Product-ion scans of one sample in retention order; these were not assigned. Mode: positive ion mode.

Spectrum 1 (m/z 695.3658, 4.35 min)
#m/z	интенсивность
208.096	89
246.976	35
252.123	114
253.125	46
280.118	999
281.121	167
282.120	40
343.167	163
344.167	42
405.200	271
427.194	48
529.214	74
552.269	34
591.316	71
592.327	45
603.249	92
693.402	61
695.372	35

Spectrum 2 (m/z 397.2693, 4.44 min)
#m/z	интенсивность
170.182	50
171.116	67
193.061	53
207.119	53
217.126	65
229.132	82
241.145	58
289.153	86
294.270	56
313.014	65
335.980	84
339.288	51
377.276	59
395.163	188
395.198	131
395.230	125
395.285	62
397.268	999

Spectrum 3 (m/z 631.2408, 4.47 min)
#m/z	интенсивность
143.108	81
168.075	87
197.110	84
213.137	78
222.088	60
224.106	77
227.080	66
241.100	143
242.112	69
327.131	69
328.138	74
345.145	999
346.152	237
357.280	66
359.119	75
629.229	65
629.335	101
631.235	351

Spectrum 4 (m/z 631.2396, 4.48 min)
#m/z	интенсивность
93.996	128
133.097	172
177.113	159
178.100	109
211.089	115
213.156	153
227.084	222
230.148	119
260.113	197
266.118	109
290.179	115
303.136	122
345.144	999
345.905	128
346.142	222
523.242	109
628.253	128
629.183	125

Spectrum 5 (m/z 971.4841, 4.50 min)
#m/z	интенсивность
225.091	68
351.190	108
357.277	64
375.193	98
379.188	149
393.226	86
397.202	129
397.272	380
398.200	126
398.267	80
421.204	80
439.218	103
472.305	64
473.325	528
474.335	93
499.234	999
500.242	270
501.238	59

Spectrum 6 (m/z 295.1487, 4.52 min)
#m/z	интенсивность
121.065	34
137.060	154
138.065	61
159.120	35
175.108	41
220.112	44
234.107	34
235.123	51
235.149	84
238.091	38
239.166	43
253.013	34
266.752	60
277.217	85
280.113	88
293.158	39
293.209	51
295.151	999

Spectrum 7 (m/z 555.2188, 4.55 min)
#m/z	интенсивность
121.107	135
133.088	104
135.095	104
142.945	126
163.114	113
166.094	101
201.165	107
267.097	113
393.153	110
421.187	156
424.119	107
511.207	126
512.240	123
517.215	126
547.211	147
553.204	193
553.263	107
555.217	999

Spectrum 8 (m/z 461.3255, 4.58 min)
#m/z	интенсивность
89.058	108
99.080	108
119.087	105
129.089	105
201.131	99
212.110	115
233.149	112
328.173	102
333.125	102
352.104	102
387.176	148
409.270	108
413.096	105
426.158	115
429.337	102
449.822	131
459.290	398
461.327	999

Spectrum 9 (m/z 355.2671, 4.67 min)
#m/z	интенсивность
95.088	90
115.042	80
121.102	97
126.089	82
145.097	100
171.137	100
172.109	82
177.129	80
213.166	100
239.180	142
252.174	92
261.030	92
275.204	92
301.215	92
309.686	92
353.159	147
353.196	110
355.265	999

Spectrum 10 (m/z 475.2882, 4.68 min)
#m/z	интенсивность
95.085	44
166.058	72
186.152	40
223.171	42
262.050	49
266.083	51
307.110	38
371.192	42
399.212	69
413.302	44
417.145	46
429.276	105
457.148	43
457.264	44
472.345	43
473.233	46
473.277	66
475.289	999

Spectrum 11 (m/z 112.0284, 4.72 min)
#m/z	интенсивность
75.012	65
75.042	51
82.981	63
83.088	39
84.015	224
88.003	39
90.020	120
93.020	912
99.019	328
112.029	999

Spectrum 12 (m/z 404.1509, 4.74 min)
#m/z	интенсивность
134.056	90
147.049	127
149.128	99
153.132	102
163.993	107
183.110	79
190.048	762
191.060	127
216.139	82
225.193	104
241.178	87
284.091	166
333.958	113
349.159	85
365.188	178
369.220	96
386.311	90
404.153	999

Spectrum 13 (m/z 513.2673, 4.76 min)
#m/z	интенсивность
81.070	105
143.053	113
143.085	86
144.938	111
150.981	119
156.078	89
161.057	91
161.130	86
216.160	116
257.032	94
258.141	89
276.080	100
304.216	94
365.231	86
430.770	86
511.255	127
511.318	194
513.263	999

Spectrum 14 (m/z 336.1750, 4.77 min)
#m/z	интенсивность
95.073	53
105.043	99
105.069	190
133.104	59
149.014	53
166.175	74
180.100	101
204.032	56
215.129	70
232.116	117
233.118	69
240.051	67
280.232	67
297.157	56
300.196	67
303.169	86
316.144	122
336.176	999

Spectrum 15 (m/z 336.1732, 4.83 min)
#m/z	интенсивность
105.069	102
127.113	41
135.123	25
145.097	22
161.094	37
171.138	999
172.143	23
195.128	27
203.084	34
227.202	22
232.112	33
292.187	35
306.979	25
316.143	42
321.231	38
336.176	568

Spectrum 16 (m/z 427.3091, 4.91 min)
#m/z	интенсивность
171.138	999
172.142	109
409.280	134
410.284	31

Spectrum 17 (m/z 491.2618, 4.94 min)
#m/z	интенсивность
134.973	32
164.037	21
173.135	21
246.131	24
257.104	34
268.133	37
275.118	20
277.106	24
313.205	29
360.258	23
397.158	29
427.325	23
432.303	20
435.326	20
445.242	27
465.141	21
489.269	440
491.263	999

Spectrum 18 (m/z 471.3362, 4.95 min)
#m/z	интенсивность
89.060	28
133.086	29
171.138	999
172.142	103
453.306	152
454.310	45
471.337	38

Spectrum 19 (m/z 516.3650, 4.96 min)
#m/z	интенсивность
89.060	42
133.086	42
171.138	999
172.141	103
177.113	23
497.332	188
498.336	44
514.359	223

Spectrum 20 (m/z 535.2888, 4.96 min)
#m/z	интенсивность
133.105	25
135.115	18
140.067	23
142.068	18
159.119	18
184.072	17
215.143	21
241.180	26
261.134	41
359.182	21
411.220	20
421.156	25
439.269	17
457.191	29
457.268	22
533.292	74
533.408	22
535.287	999

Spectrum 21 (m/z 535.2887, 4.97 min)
#m/z	интенсивность
133.089	15
141.091	18
171.140	28
177.987	15
217.159	17
222.057	15
232.248	18
251.146	18
261.132	18
357.183	20
363.181	15
457.231	16
459.173	26
510.292	19
532.297	18
533.292	381
533.584	18
535.288	999

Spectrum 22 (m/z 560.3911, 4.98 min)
#m/z	интенсивность
89.060	44
133.086	53
171.138	999
172.141	105
177.113	26
541.358	239
542.361	65
558.385	487
560.392	31

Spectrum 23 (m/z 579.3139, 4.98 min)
#m/z	интенсивность
89.061	14
124.081	14
142.938	13
159.048	13
171.138	85
175.062	14
240.116	19
259.168	13
290.162	22
299.135	13
401.285	23
409.169	17
483.291	23
532.512	15
533.297	17
576.272	13
577.324	152
579.314	999

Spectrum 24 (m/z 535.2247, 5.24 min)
#m/z	интенсивность
131.086	54
167.146	52
173.135	84
387.155	64
405.170	163
406.160	76
423.169	181
443.186	49
444.180	80
461.188	999
462.190	222
463.201	121
479.199	150
480.192	69
481.214	50
532.350	61
533.302	52
535.229	169

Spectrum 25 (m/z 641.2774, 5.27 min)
#m/z	интенсивность
129.072	33
133.082	25
199.146	74
200.151	40
259.170	46
313.258	26
323.255	42
341.183	25
393.213	24
461.208	39
521.233	91
579.286	44
580.279	32
581.265	110
582.265	71
623.446	56
639.298	324
641.278	999

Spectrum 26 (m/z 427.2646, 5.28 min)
#m/z	интенсивность
95.087	32
142.025	27
173.022	26
211.209	44
216.066	42
254.247	95
285.243	999
286.248	208
287.245	34
365.210	77
408.253	244
409.259	54
425.248	43
427.263	92

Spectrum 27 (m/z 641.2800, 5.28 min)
#m/z	интенсивность
143.085	95
199.148	221
200.157	66
260.167	42
286.087	44
313.283	48
461.212	82
519.255	59
521.244	67
521.279	52
522.249	69
579.289	96
580.287	89
581.255	178
582.229	46
582.269	62
639.298	352
641.280	999

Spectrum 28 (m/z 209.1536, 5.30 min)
#m/z	интенсивность
139.110	64
149.057	62
149.073	78
166.162	97
179.108	87
194.132	67
209.155	999

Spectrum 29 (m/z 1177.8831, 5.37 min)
#m/z	интенсивность
215.179	24
339.269	55
357.279	999
358.282	250
359.286	33
375.290	127
376.293	32
785.593	330
786.597	173
787.601	42

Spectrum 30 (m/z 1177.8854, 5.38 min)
#m/z	интенсивность
195.139	20
339.269	55
357.280	999
358.282	252
359.286	33
375.290	138
376.294	32
785.593	400
786.597	201
787.601	56

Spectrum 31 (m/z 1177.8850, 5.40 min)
#m/z	интенсивность
215.180	21
339.269	59
357.279	999
358.283	253
359.286	32
375.290	132
376.293	36
785.594	368
786.597	185
787.601	48

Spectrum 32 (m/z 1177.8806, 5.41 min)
#m/z	интенсивность
221.154	21
339.268	55
355.264	33
357.280	999
358.282	287
359.286	32
373.274	34
375.290	142
376.295	36
783.577	69
784.581	38
785.593	393
786.595	233
787.599	61

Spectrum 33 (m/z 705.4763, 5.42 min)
#m/z	интенсивность
133.101	34
135.118	42
147.117	64
195.140	36
207.139	36
215.180	67
225.166	38
247.170	67
275.203	34
337.256	104
339.267	70
355.266	290
356.266	99
357.279	999
358.283	232
373.274	307
374.278	100
375.288	98

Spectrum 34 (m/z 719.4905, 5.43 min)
#m/z	интенсивность
119.085	44
133.100	52
171.138	98
197.134	46
225.163	81
229.156	51
261.187	55
285.225	90
337.248	190
339.270	49
355.264	732
356.268	211
357.279	999
358.282	187
359.280	63
373.275	546
374.276	171
375.291	140

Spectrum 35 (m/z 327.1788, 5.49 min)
#m/z	интенсивность
81.068	46
89.061	61
107.085	53
109.100	53
117.068	48
150.086	64
153.133	68
175.145	53
175.995	53
189.165	105
189.991	55
195.093	53
233.092	55
255.164	50
256.830	59
278.171	59
315.119	52
327.180	999

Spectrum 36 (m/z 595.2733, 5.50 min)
#m/z	интенсивность
87.046	121
171.117	118
171.140	184
173.130	116
262.139	100
269.208	107
273.188	100
275.202	128
355.186	165
417.274	114
475.228	309
476.240	190
522.360	116
535.257	260
536.250	237
537.265	118
593.313	105
595.268	999

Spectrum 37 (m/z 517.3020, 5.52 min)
#m/z	интенсивность
85.102	96
93.067	164
123.120	119
135.116	132
147.114	161
161.133	103
165.089	135
213.161	103
415.132	112
416.292	119
435.156	132
437.251	116
459.204	112
473.161	260
491.170	231
498.316	106
515.326	141
517.295	999

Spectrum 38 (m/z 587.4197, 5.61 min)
#m/z	интенсивность
89.060	42
133.086	45
177.113	28
199.170	999
200.173	128
569.391	131
570.390	39
587.420	114

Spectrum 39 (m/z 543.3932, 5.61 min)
#m/z	интенсивность
89.060	40
133.085	40
199.170	999
200.173	133
525.364	142
526.366	44
543.393	64

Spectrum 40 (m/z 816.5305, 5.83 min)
#m/z	интенсивность
89.058	97
171.138	606
172.142	196
215.127	658
216.131	127
313.275	173
415.229	83
433.233	210
434.238	100
455.298	97
476.274	802
477.282	108
759.377	88
812.367	102
813.395	156
813.446	93
813.535	105
816.538	999

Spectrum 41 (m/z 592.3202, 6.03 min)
#m/z	интенсивность
124.075	33
180.103	289
181.106	29
214.144	22
273.160	55
299.139	78
301.155	999
302.159	173
303.171	242
304.175	47
466.233	159
467.240	30
577.131	29
590.304	26
592.320	56

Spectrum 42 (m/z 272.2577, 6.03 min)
#m/z	интенсивность
109.101	122
121.104	88
130.091	98
133.094	67
147.123	105
163.150	142
186.221	81
189.167	74
212.244	155
213.236	95
217.196	138
230.250	574
231.251	213
253.009	81
254.249	118
254.287	111
256.151	74
272.257	999

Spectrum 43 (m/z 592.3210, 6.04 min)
#m/z	интенсивность
89.059	26
124.076	35
180.102	316
181.103	39
214.147	22
273.159	60
299.141	77
300.148	20
301.155	999
302.158	164
303.169	259
304.174	69
466.233	130
467.233	38
577.135	29
589.364	30
590.357	23
592.321	41

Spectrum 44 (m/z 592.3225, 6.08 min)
#m/z	интенсивность
180.102	299
242.143	20
273.161	86
299.139	61
301.155	999
302.157	192
303.170	273
304.176	59
466.234	104
467.239	37
589.320	22
592.326	67

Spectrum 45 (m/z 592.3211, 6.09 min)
#m/z	интенсивность
180.102	263
181.105	23
214.147	21
273.160	78
299.138	46
301.155	999
302.158	177
303.170	280
304.174	46
466.234	115
467.240	32
592.322	53

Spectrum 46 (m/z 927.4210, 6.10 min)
#m/z	интенсивность
133.085	71
159.115	77
180.099	105
183.116	75
301.154	313
305.228	64
591.330	112
627.300	66
807.379	87
865.424	66
867.397	282
868.404	68
923.062	74
923.454	65
924.076	59
925.443	245
925.552	175
927.421	999

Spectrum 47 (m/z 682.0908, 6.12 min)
#m/z	интенсивность
87.044	311
89.060	811
133.086	999
144.078	235
177.113	496
221.139	301
227.198	224
232.128	192
247.203	277
254.144	245
291.229	293
297.245	166
451.224	212
495.251	166
679.422	571
680.102	555
680.432	808
682.087	756

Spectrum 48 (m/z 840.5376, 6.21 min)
#m/z	интенсивность
227.201	38
228.203	22
639.356	24
836.586	25
837.508	20
838.005	17
840.539	999

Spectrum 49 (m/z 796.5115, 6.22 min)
#m/z	интенсивность
227.201	23
228.204	22
595.331	23
792.563	24
796.512	999

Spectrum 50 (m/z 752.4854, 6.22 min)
#m/z	интенсивность
227.201	25
228.205	19
551.304	34
752.486	999

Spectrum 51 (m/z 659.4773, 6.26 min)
#m/z	интенсивность
89.060	48
133.086	65
177.111	22
227.201	999
228.205	164
597.420	34
641.448	85
642.453	31
659.477	130

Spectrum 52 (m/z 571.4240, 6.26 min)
#m/z	интенсивность
89.060	35
133.086	37
227.201	999
228.204	158
553.395	136
554.399	44
571.425	72

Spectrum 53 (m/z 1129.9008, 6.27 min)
#m/z	интенсивность
149.133	33
163.148	32
177.164	32
195.138	51
209.155	32
249.185	36
263.201	35
323.274	52
341.284	110
342.288	31
359.295	999
360.298	260
361.302	30
735.593	70
736.594	37
753.603	319
754.607	155
755.611	42

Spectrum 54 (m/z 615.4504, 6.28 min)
#m/z	интенсивность
89.060	41
133.086	47
177.112	20
227.201	999
228.204	149
553.394	30
597.421	98
598.426	29
615.451	96

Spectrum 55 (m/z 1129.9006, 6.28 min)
#m/z	интенсивность
149.133	30
163.148	37
177.164	31
195.138	39
209.154	37
223.170	28
249.186	42
323.273	41
341.285	98
342.287	35
359.295	999
360.298	243
361.300	30
735.593	64
736.595	31
753.603	321
754.606	172
755.609	41

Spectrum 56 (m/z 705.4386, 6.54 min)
#m/z	интенсивность
121.068	27
133.082	28
143.109	26
171.142	38
213.163	36
227.201	29
343.268	31
344.274	28
403.308	29
463.306	37
583.352	38
643.375	85
644.400	26
649.454	30
702.495	104
703.419	51
703.490	35
705.441	999

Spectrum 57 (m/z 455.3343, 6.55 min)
#m/z	интенсивность
80.936	21
115.038	35
120.089	21
121.102	30
133.086	37
161.120	20
177.110	20
183.174	20
191.148	19
207.139	36
227.132	20
227.197	29
329.154	27
437.354	23
441.323	23
453.239	22
453.320	190
455.336	999

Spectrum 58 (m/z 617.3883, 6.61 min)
#m/z	интенсивность
204.974	64
243.939	83
245.934	81
246.921	85
248.918	95
267.940	76
287.949	65
289.944	110
321.241	999
322.245	84
329.961	68
331.955	85
413.977	86
475.999	92
477.984	64
540.006	147
558.019	131
617.388	913

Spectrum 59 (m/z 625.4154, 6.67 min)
#m/z	интенсивность
227.200	342
228.203	39
245.938	41
247.934	39
267.944	44
287.947	30
290.929	30
325.272	27
331.953	34
351.958	40
393.969	33
455.985	36
475.995	31
477.991	41
540.005	78
558.014	41
622.029	999
623.031	281

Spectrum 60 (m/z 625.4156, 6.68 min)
#m/z	интенсивность
227.201	351
228.202	48
245.937	45
246.921	30
247.935	33
269.938	34
287.951	31
289.945	35
331.953	32
393.972	36
413.974	32
455.988	27
475.991	34
477.988	46
540.006	84
558.016	32
622.029	999
623.032	278

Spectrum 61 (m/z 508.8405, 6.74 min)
#m/z	интенсивность
89.060	122
109.104	29
124.083	26
133.087	153
155.095	26
164.106	22
177.108	66
221.137	48
227.200	675
228.206	136
255.232	999
256.234	142
395.225	26
465.341	40
500.329	42
500.819	23
506.315	28
507.289	64

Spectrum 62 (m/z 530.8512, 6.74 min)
#m/z	интенсивность
89.057	77
90.065	24
133.086	67
144.074	28
155.100	23
177.113	55
210.112	24
211.209	38
232.132	23
254.148	32
255.232	999
256.235	139
275.110	22
303.108	37
457.279	89
522.339	59
529.299	756
530.853	84

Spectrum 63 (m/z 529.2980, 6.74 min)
#m/z	интенсивность
89.060	99
133.087	128
177.114	46
211.205	36
221.139	27
227.198	33
255.232	950
256.235	198
303.104	35
315.222	26
457.280	132
458.280	42
509.412	29
522.346	33
526.322	32
526.437	29
527.319	27
529.300	999

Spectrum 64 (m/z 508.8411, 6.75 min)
#m/z	интенсивность
89.060	80
133.086	41
177.113	22
210.118	23
211.211	25
227.200	999
228.205	102
255.232	810
256.236	162
465.334	27
500.329	37
500.825	29
507.289	40
508.838	46

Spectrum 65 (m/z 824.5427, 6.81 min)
#m/z	интенсивность
255.232	31
256.236	28
595.329	24
820.591	24
824.543	999

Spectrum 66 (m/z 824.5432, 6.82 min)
#m/z	интенсивность
255.232	28
256.236	28
595.331	22
820.594	20
824.543	999

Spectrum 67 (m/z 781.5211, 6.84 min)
#m/z	интенсивность
779.514	999
781.521	102

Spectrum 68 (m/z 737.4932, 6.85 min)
#m/z	интенсивность
735.487	999
737.494	102

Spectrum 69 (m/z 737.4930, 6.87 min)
#m/z	интенсивность
735.487	999
737.492	102

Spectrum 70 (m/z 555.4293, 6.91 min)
#m/z	интенсивность
89.060	26
133.085	25
255.232	999
256.236	175
257.239	22
537.399	139
538.405	52
555.430	57

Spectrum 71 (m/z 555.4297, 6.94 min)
#m/z	интенсивность
89.060	32
133.086	30
255.232	999
256.236	178
257.239	21
537.400	158
538.403	48
555.431	73

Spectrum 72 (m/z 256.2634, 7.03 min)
#m/z	интенсивность
81.069	14
88.074	24
98.102	11
100.071	11
102.089	29
114.092	10
133.087	23
133.103	14
161.142	20
163.141	12
175.151	15
189.165	14
214.245	20
237.141	15
239.151	29
256.265	999

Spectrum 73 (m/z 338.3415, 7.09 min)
#m/z	интенсивность
82.074	57
83.087	141
95.088	57
121.099	87
135.110	59
142.122	50
157.093	70
179.181	63
185.187	50
244.043	67
247.235	52
254.250	57
291.310	67
296.286	67
318.197	65
321.315	57
336.303	61
338.344	999

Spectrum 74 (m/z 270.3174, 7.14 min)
#m/z	интенсивность
83.085	813
97.100	720
267.816	581
268.110	999
268.708	511

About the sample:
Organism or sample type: Homo sapiens
Instrument: maXis
Study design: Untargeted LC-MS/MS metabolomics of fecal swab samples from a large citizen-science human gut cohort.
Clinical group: unhealthy (not otherwise specified)
Material: feces
Extract: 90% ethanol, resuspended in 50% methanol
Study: AmericanGut3K dataset
Tags: Fecal
